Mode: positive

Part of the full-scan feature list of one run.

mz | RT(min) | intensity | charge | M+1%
594.594 | 15.05 | 3.0e1 | - | -
644.620 | 15.05 | 2.3e1 | - | -
596.620 | 15.05 | 2.2e1 | - | -
270.607 | 15.05 | 2.0e1 | - | -
507.479 | 15.05 | 1.9e1 | - | -
256.915 | 15.05 | 1.9e1 | - | -
1022.470 | 15.05 | 1.7e1 | - | -
245.889 | 15.06 | 4.2e1 | - | -
534.501 | 15.06 | 3.8e1 | - | -
580.211 | 15.06 | 3.2e1 | - | -
492.471 | 15.06 | 2.5e1 | - | -
537.524 | 15.06 | 1.8e1 | - | -
572.528 | 15.06 | 1.4e1 | - | -
641.129 | 15.07 | 4.2e1 | - | -
633.584 | 15.07 | 1.3e1 | - | -
472.478 | 15.07 | 1.2e1 | - | -
145.960 | 15.08 | 4.2e1 | - | -
674.670 | 15.08 | 1.7e1 | - | -
526.541 | 15.09 | 2.9e1 | - | -
560.524 | 15.09 | 2.8e1 | - | -
100.961 | 15.09 | 2.1e1 | - | -
965.550 | 15.09 | 2.1e1 | - | -
638.662 | 15.09 | 2.0e1 | - | -
658.616 | 15.09 | 1.7e1 | - | -
140.998 | 15.09 | 6.2e1 | - | -
512.512 | 15.09 | 2.6e1 | - | -
110.019 | 15.09 | 2.2e1 | - | -
185.994 | 15.09 | 1.3e1 | - | -
315.287 | 15.09 | 1.3e1 | - | -
182.965 | 15.10 | 6.7e1 | - | -
284.916 | 15.10 | 3.7e1 | - | -
578.205 | 15.10 | 3.6e1 | - | -
576.545 | 15.10 | 3.2e1 | - | -
165.992 | 15.10 | 3.1e1 | - | -
244.893 | 15.10 | 1.7e1 | - | -
548.523 | 15.11 | 4.0e1 | - | -
574.531 | 15.11 | 2.3e1 | - | -
643.124 | 15.11 | 1.9e1 | - | -
453.784 | 15.11 | 1.7e1 | - | -
527.247 | 15.11 | 1.7e1 | - | -
552.560 | 15.12 | 3.7e1 | - | -
989.548 | 15.12 | 3.1e1 | - | -
646.631 | 15.12 | 2.6e1 | - | -
577.537 | 15.12 | 1.8e1 | - | -
141.986 | 15.13 | 6.9e1 | - | -
101.011 | 15.13 | 4.4e1 | - | -
223.991 | 15.13 | 4.4e1 | - | -
606.596 | 15.14 | 3.7e1 | - | -
538.538 | 15.14 | 3.5e1 | - | -
586.546 | 15.14 | 2.5e1 | - | -
605.595 | 15.14 | 1.8e1 | - | -
580.221 | 15.15 | 3.5e1 | - | -
560.530 | 15.15 | 3.3e1 | - | -
483.267 | 15.15 | 2.8e1 | - | -
291.616 | 15.15 | 2.6e1 | - | -
539.531 | 15.15 | 2.4e1 | - | -
682.152 | 15.15 | 2.3e1 | - | -
482.474 | 15.15 | 2.3e1 | - | -
504.462 | 15.15 | 1.3e1 | - | -
313.916 | 15.15 | 1.3e1 | - | -
572.510 | 15.15 | 1.4e1 | - | -
608.614 | 15.16 | 3.3e1 | - | -
604.589 | 15.16 | 3.2e1 | - | -
110.022 | 15.16 | 2.5e1 | - | -
114.018 | 15.16 | 2.5e1 | - | -
561.520 | 15.16 | 1.9e1 | - | -
621.611 | 15.16 | 1.8e1 | - | -
643.141 | 15.16 | 1.6e1 | - | -
647.633 | 15.16 | 1.3e1 | - | -
115.968 | 15.17 | 5.5e1 | - | -
101.509 | 15.17 | 4.6e1 | - | -
580.581 | 15.17 | 3.4e1 | - | -
676.667 | 15.17 | 2.2e1 | - | -
186.985 | 15.18 | 5.3e1 | - | -
449.268 | 15.18 | 5.3e1 | - | -
594.607 | 15.18 | 4.2e1 | - | -
524.524 | 15.18 | 4.0e1 | - | -
522.505 | 15.18 | 3.5e1 | - | -
592.578 | 15.18 | 3.4e1 | - | -
546.512 | 15.18 | 2.7e1 | - | -
618.606 | 15.18 | 2.5e1 | - | -
554.566 | 15.18 | 2.3e1 | - | -
715.193 | 15.18 | 1.9e1 | - | -
569.570 | 15.18 | 1.7e1 | - | -
101.964 | 15.18 | 1.6e1 | - | -
102.131 | 15.18 | 1.4e1 | - | -
286.908 | 15.18 | 1.2e1 | - | -
576.559 | 15.19 | 4.4e1 | - | -
142.995 | 15.19 | 3.3e1 | - | -
596.612 | 15.19 | 2.7e1 | - | -
543.206 | 15.20 | 5.4e1 | - | -
538.545 | 15.20 | 4.4e1 | - | -
540.565 | 15.20 | 3.1e1 | - | -
619.603 | 15.20 | 2.3e1 | - | -
507.474 | 15.20 | 2.3e1 | - | -
470.475 | 15.20 | 1.7e1 | - | -
598.519 | 15.20 | 1.7e1 | - | -
549.513 | 15.20 | 1.6e1 | - | -
637.633 | 15.20 | 1.5e1 | - | -
594.593 | 15.20 | 3.2e1 | - | -
508.277 | 15.21 | 6.4e1 | - | -
672.639 | 15.21 | 2.4e1 | - | -
537.518 | 15.21 | 2.1e1 | - | -
291.621 | 15.21 | 1.9e1 | - | -
102.509 | 15.21 | 1.8e1 | - | -
182.192 | 15.21 | 1.5e1 | - | -
625.645 | 15.21 | 1.4e1 | - | -
622.625 | 15.22 | 3.5e1 | - | -
606.608 | 15.22 | 3.3e1 | - | -
646.639 | 15.22 | 2.9e1 | - | -
588.554 | 15.22 | 2.6e1 | - | -
110.019 | 15.22 | 2.5e1 | - | -
453.791 | 15.22 | 2.1e1 | - | -
523.510 | 15.22 | 2.1e1 | - | -
304.977 | 15.22 | 2.0e1 | - | -
241.893 | 15.22 | 1.8e1 | - | -
492.464 | 15.22 | 1.8e1 | - | -
311.265 | 15.23 | 3.3e1 | - | -
549.522 | 15.23 | 2.4e1 | - | -
117.962 | 15.23 | 2.3e1 | - | -
146.985 | 15.24 | 2.5e1 | - | -
970.575 | 15.24 | 1.5e1 | - | -
239.245 | 15.24 | 1.5e1 | - | -
138.982 | 15.25 | 3.6e1 | - | -
566.573 | 15.25 | 3.5e1 | - | -
991.549 | 15.25 | 2.4e1 | - | -
100.961 | 15.25 | 2.3e1 | - | -
136.023 | 15.25 | 1.9e1 | - | -
686.136 | 15.25 | 1.6e1 | - | -
302.982 | 15.26 | 4.5e1 | - | -
553.553 | 15.26 | 2.2e1 | - | -
480.460 | 15.26 | 2.0e1 | - | -
525.524 | 15.26 | 1.9e1 | - | -
486.287 | 15.26 | 1.7e1 | - | -
643.118 | 15.26 | 1.7e1 | - | -
271.106 | 15.26 | 1.6e1 | - | -
103.959 | 15.26 | 1.6e1 | - | -
612.549 | 15.26 | 1.3e1 | - | -
140.997 | 15.26 | 6.7e1 | - | -
510.513 | 15.26 | 3.7e1 | - | -
496.491 | 15.26 | 3.2e1 | - | -
526.533 | 15.26 | 3.2e1 | - | -
587.549 | 15.26 | 2.3e1 | - | -
607.610 | 15.26 | 2.2e1 | - | -
678.699 | 15.26 | 1.8e1 | - | -
581.224 | 15.26 | 1.7e1 | - | -
102.127 | 15.26 | 1.5e1 | - | -
514.537 | 15.26 | 1.2e1 | - | -
622.637 | 15.27 | 3.3e1 | - | -
593.574 | 15.27 | 2.9e1 | - | -
673.652 | 15.27 | 1.3e1 | - | -
596.622 | 15.28 | 4.1e1 | - | -
393.210 | 15.28 | 3.5e1 | - | -
969.564 | 15.28 | 3.2e1 | - | -
494.468 | 15.28 | 3.0e1 | - | -
509.279 | 15.28 | 2.4e1 | - | -
498.519 | 15.28 | 2.3e1 | - | -
692.697 | 15.28 | 1.9e1 | - | -
145.960 | 15.29 | 4.3e1 | - | -
338.347 | 15.29 | 2.1e1 | - | -
527.542 | 15.29 | 1.6e1 | - | -
582.215 | 15.30 | 4.9e1 | - | -
620.615 | 15.30 | 4.0e1 | - | -
592.583 | 15.30 | 3.7e1 | - | -
544.492 | 15.30 | 2.1e1 | - | -
575.535 | 15.30 | 2.0e1 | - | -
511.511 | 15.30 | 1.8e1 | - | -
101.012 | 15.31 | 3.9e1 | - | -
559.134 | 15.31 | 3.8e1 | - | -
560.525 | 15.31 | 3.7e1 | - | -
580.227 | 15.31 | 3.4e1 | - | -
568.203 | 15.31 | 2.5e1 | - | -
529.262 | 15.31 | 2.3e1 | - | -
482.475 | 15.31 | 2.0e1 | - | -
614.575 | 15.31 | 2.0e1 | - | -
682.181 | 15.31 | 1.8e1 | - | -
633.626 | 15.31 | 1.7e1 | - | -
587.529 | 15.31 | 1.6e1 | - | -
535.528 | 15.31 | 1.3e1 | - | -
524.518 | 15.31 | 4.7e1 | - | -
590.576 | 15.31 | 3.8e1 | - | -
646.625 | 15.31 | 2.8e1 | - | -
688.658 | 15.31 | 1.8e1 | - | -
113.514 | 15.31 | 1.7e1 | - | -
313.914 | 15.31 | 1.6e1 | - | -
510.504 | 15.32 | 4.3e1 | - | -
371.108 | 15.32 | 4.2e1 | - | -
637.642 | 15.32 | 2.3e1 | - | -
466.265 | 15.32 | 2.2e1 | - | -
615.259 | 15.32 | 1.5e1 | - | -
494.812 | 15.32 | 1.4e1 | - | -
531.263 | 15.32 | 1.4e1 | - | -
603.592 | 15.32 | 1.4e1 | - | -
522.504 | 15.33 | 4.6e1 | - | -
589.559 | 15.33 | 2.6e1 | - | -
498.506 | 15.33 | 2.5e1 | - | -
520.497 | 15.33 | 2.3e1 | - | -
684.164 | 15.33 | 1.6e1 | - | -
545.222 | 15.33 | 1.3e1 | - | -
140.995 | 15.34 | 5.6e1 | - | -
631.604 | 15.34 | 2.2e1 | - | -
523.497 | 15.34 | 1.9e1 | - | -
992.541 | 15.34 | 1.6e1 | - | -
540.545 | 15.35 | 4.4e1 | - | -
619.595 | 15.35 | 3.3e1 | - | -
634.623 | 15.35 | 3.0e1 | - | -
560.510 | 15.35 | 2.6e1 | - | -
539.545 | 15.35 | 2.1e1 | - | -
687.154 | 15.35 | 1.6e1 | - | -
547.494 | 15.35 | 1.5e1 | - | -
565.549 | 15.36 | 3.0e1 | - | -
117.966 | 15.36 | 2.3e1 | - | -
558.508 | 15.36 | 2.1e1 | - | -
690.698 | 15.36 | 2.0e1 | - | -
504.465 | 15.36 | 1.4e1 | - | -
101.965 | 15.36 | 1.4e1 | - | -
113.965 | 15.36 | 1.4e1 | - | -
140.998 | 15.37 | 6.8e1 | - | -
223.996 | 15.37 | 4.9e1 | - | -
604.579 | 15.37 | 4.8e1 | - | -
580.588 | 15.37 | 4.5e1 | - | -
620.609 | 15.37 | 3.8e1 | - | -
606.592 | 15.37 | 3.4e1 | - | -
591.565 | 15.37 | 2.9e1 | - | -
611.614 | 15.37 | 2.4e1 | - | -
509.274 | 15.37 | 2.1e1 | - | -
563.551 | 15.37 | 2.1e1 | - | -
648.655 | 15.37 | 3.7e1 | - | -
338.344 | 15.37 | 3.4e1 | - | -
632.617 | 15.37 | 3.3e1 | 1 | 55
567.566 | 15.37 | 2.9e1 | - | -
551.535 | 15.37 | 2.5e1 | - | -
114.017 | 15.37 | 2.3e1 | - | -
492.467 | 15.37 | 2.0e1 | - | -
689.691 | 15.37 | 1.4e1 | - | -
646.642 | 15.38 | 3.0e1 | - | -
598.532 | 15.38 | 2.3e1 | - | -
657.599 | 15.38 | 1.3e1 | - | -
637.294 | 15.38 | 1.2e1 | - | -
536.521 | 15.39 | 5.1e1 | - | -
562.537 | 15.39 | 4.5e1 | - | -
593.583 | 15.39 | 2.3e1 | - | -
545.211 | 15.39 | 1.6e1 | - | -
686.664 | 15.39 | 1.6e1 | - | -
667.688 | 15.39 | 1.4e1 | - | -
505.256 | 15.40 | 6.8e1 | - | -
510.512 | 15.40 | 5.0e1 | - | -
522.514 | 15.40 | 4.8e1 | - | -
622.633 | 15.40 | 3.9e1 | - | -
664.670 | 15.40 | 2.8e1 | - | -
102.130 | 15.40 | 2.0e1 | - | -
691.705 | 15.40 | 1.6e1 | - | -
167.995 | 15.40 | 1.4e1 | - | -
537.520 | 15.41 | 3.1e1 | - | -
641.143 | 15.41 | 2.6e1 | - | -
532.492 | 15.41 | 2.4e1 | - | -
523.503 | 15.41 | 2.4e1 | - | -
547.519 | 15.41 | 1.8e1 | - | -
709.126 | 15.41 | 1.6e1 | - | -
110.021 | 15.41 | 1.5e1 | - | -
102.138 | 15.41 | 1.4e1 | - | -
436.394 | 15.41 | 1.3e1 | - | -
608.606 | 15.42 | 4.4e1 | - | -
592.587 | 15.42 | 3.9e1 | - | -
284.918 | 15.42 | 3.7e1 | - | -
518.475 | 15.42 | 2.1e1 | - | -
582.597 | 15.42 | 3.4e1 | - | -
546.505 | 15.42 | 3.0e1 | - | -
652.680 | 15.42 | 2.6e1 | - | -
621.619 | 15.42 | 2.2e1 | - | -
470.465 | 15.42 | 2.0e1 | - | -
649.641 | 15.42 | 1.9e1 | - | -
449.277 | 15.43 | 4.6e1 | - | -
540.556 | 15.43 | 4.5e1 | 1 | 39
614.578 | 15.43 | 2.6e1 | - | -
435.248 | 15.43 | 1.4e1 | - | -
495.469 | 15.43 | 1.3e1 | - | -
552.557 | 15.44 | 6.5e1 | 1 | 50
562.545 | 15.44 | 5.5e1 | - | -
510.500 | 15.44 | 5.0e1 | - | -
494.475 | 15.44 | 2.7e1 | - | -
688.678 | 15.44 | 2.3e1 | - | -
603.571 | 15.44 | 2.1e1 | - | -
615.550 | 15.44 | 1.6e1 | - | -
544.207 | 15.44 | 1.5e1 | - | -
185.998 | 15.44 | 1.2e1 | - | -
616.581 | 15.45 | 3.4e1 | - | -
991.548 | 15.45 | 2.5e1 | - | -
586.538 | 15.45 | 2.5e1 | - | -
642.602 | 15.46 | 2.9e1 | - | -
100.959 | 15.46 | 2.0e1 | - | -
669.607 | 15.46 | 1.7e1 | - | -
483.479 | 15.46 | 1.3e1 | - | -
507.488 | 15.46 | 1.2e1 | - | -
644.607 | 15.47 | 3.0e1 | - | -
136.023 | 15.47 | 2.9e1 | - | -
498.501 | 15.47 | 2.8e1 | - | -
521.486 | 15.47 | 2.1e1 | - | -
730.718 | 15.47 | 1.4e1 | - | -
156.989 | 15.47 | 1.4e1 | - | -
664.686 | 15.47 | 2.6e1 | - | -
587.532 | 15.47 | 1.9e1 | - | -
659.637 | 15.47 | 1.7e1 | - | -
117.967 | 15.47 | 1.4e1 | - | -
601.555 | 15.47 | 1.2e1 | - | -
606.602 | 15.48 | 4.9e1 | - | -
624.650 | 15.48 | 3.7e1 | - | -
540.544 | 15.48 | 3.7e1 | - | -
588.559 | 15.48 | 3.5e1 | - | -
138.982 | 15.48 | 2.5e1 | - | -
484.493 | 15.48 | 2.1e1 | - | -
566.569 | 15.49 | 6.3e1 | - | -
650.660 | 15.49 | 4.7e1 | - | -
186.984 | 15.49 | 4.1e1 | - | -
338.348 | 15.49 | 3.8e1 | - | -
630.601 | 15.49 | 2.8e1 | - | -
486.295 | 15.49 | 2.4e1 | - | -
555.568 | 15.49 | 2.4e1 | - | -
647.630 | 15.49 | 2.1e1 | - | -
101.968 | 15.49 | 1.5e1 | - | -
526.537 | 15.50 | 4.1e1 | - | -
574.540 | 15.50 | 3.9e1 | - | -
549.519 | 15.50 | 2.3e1 | - | -
561.530 | 15.50 | 1.8e1 | - | -
671.651 | 15.50 | 1.7e1 | - | -
687.137 | 15.50 | 1.7e1 | - | -
538.206 | 15.50 | 1.3e1 | - | -
582.591 | 15.51 | 4.1e1 | - | -
591.575 | 15.51 | 3.9e1 | - | -
529.257 | 15.51 | 2.7e1 | - | -
583.608 | 15.51 | 2.0e1 | - | -
530.480 | 15.51 | 1.7e1 | - | -
554.564 | 15.52 | 5.1e1 | 1 | 45
512.520 | 15.52 | 3.3e1 | - | -
644.621 | 15.52 | 2.7e1 | - | -
678.692 | 15.52 | 2.6e1 | - | -
542.218 | 15.52 | 2.6e1 | - | -
629.603 | 15.52 | 1.4e1 | - | -
991.572 | 15.53 | 2.4e1 | - | -
470.470 | 15.53 | 2.0e1 | - | -
597.592 | 15.53 | 1.8e1 | - | -
453.794 | 15.53 | 1.7e1 | - | -
689.672 | 15.53 | 1.7e1 | - | -
554.568 | 15.53 | 5.4e1 | 1 | 42
616.582 | 15.53 | 4.1e1 | - | -
447.254 | 15.53 | 3.7e1 | - | -
635.625 | 15.53 | 3.5e1 | - | -
652.675 | 15.53 | 2.7e1 | - | -
471.248 | 15.53 | 1.8e1 | - | -
493.263 | 15.53 | 1.7e1 | - | -
391.295 | 15.53 | 1.6e1 | - | -
506.266 | 15.53 | 1.3e1 | - | -
632.618 | 15.54 | 5.5e1 | 1 | 48
548.524 | 15.54 | 4.7e1 | 1 | 52
551.545 | 15.54 | 3.2e1 | - | -
591.567 | 15.54 | 3.1e1 | - | -
511.508 | 15.54 | 2.9e1 | - | -
498.505 | 15.54 | 2.6e1 | - | -
521.495 | 15.54 | 1.9e1 | - | -
497.496 | 15.54 | 1.7e1 | - | -
715.203 | 15.54 | 1.7e1 | - | -
640.580 | 15.54 | 1.3e1 | - | -
516.331 | 15.54 | 1.2e1 | - | -
141.986 | 15.55 | 6.8e1 | - | -
590.571 | 15.55 | 5.5e1 | - | -
144.986 | 15.55 | 5.4e1 | - | -
676.678 | 15.55 | 2.9e1 | - | -
685.647 | 15.55 | 1.3e1 | - | -
505.459 | 15.55 | 1.2e1 | - | -
144.983 | 15.56 | 4.9e1 | - | -
560.523 | 15.56 | 3.4e1 | - | -
595.599 | 15.56 | 3.1e1 | - | -
593.282 | 15.56 | 2.8e1 | - | -
529.266 | 15.56 | 2.7e1 | - | -
506.477 | 15.56 | 2.6e1 | - | -
617.583 | 15.56 | 2.1e1 | - | -
709.129 | 15.56 | 1.4e1 | - | -
510.503 | 15.57 | 4.3e1 | - | -
674.668 | 15.57 | 3.5e1 | - | -
245.890 | 15.57 | 3.1e1 | - | -
664.684 | 15.57 | 2.9e1 | - | -
629.580 | 15.57 | 2.4e1 | - | -
486.287 | 15.57 | 2.1e1 | - | -
528.555 | 15.57 | 1.9e1 | - | -
117.964 | 15.57 | 1.8e1 | - | -
645.622 | 15.57 | 1.5e1 | - | -
568.583 | 15.58 | 5.1e1 | - | -
145.961 | 15.58 | 3.9e1 | - | -
532.480 | 15.58 | 2.5e1 | - | -
509.491 | 15.58 | 2.2e1 | - | -
643.610 | 15.58 | 1.6e1 | - | -
522.511 | 15.58 | 4.6e1 | 1 | 47
646.630 | 15.58 | 4.2e1 | - | -
558.502 | 15.58 | 2.2e1 | - | -
103.961 | 15.58 | 2.2e1 | - | -
606.600 | 15.59 | 5.9e1 | - | -
540.555 | 15.59 | 5.3e1 | - | -
505.257 | 15.59 | 5.2e1 | - | -
604.582 | 15.59 | 4.8e1 | - | -
551.534 | 15.59 | 2.9e1 | - | -
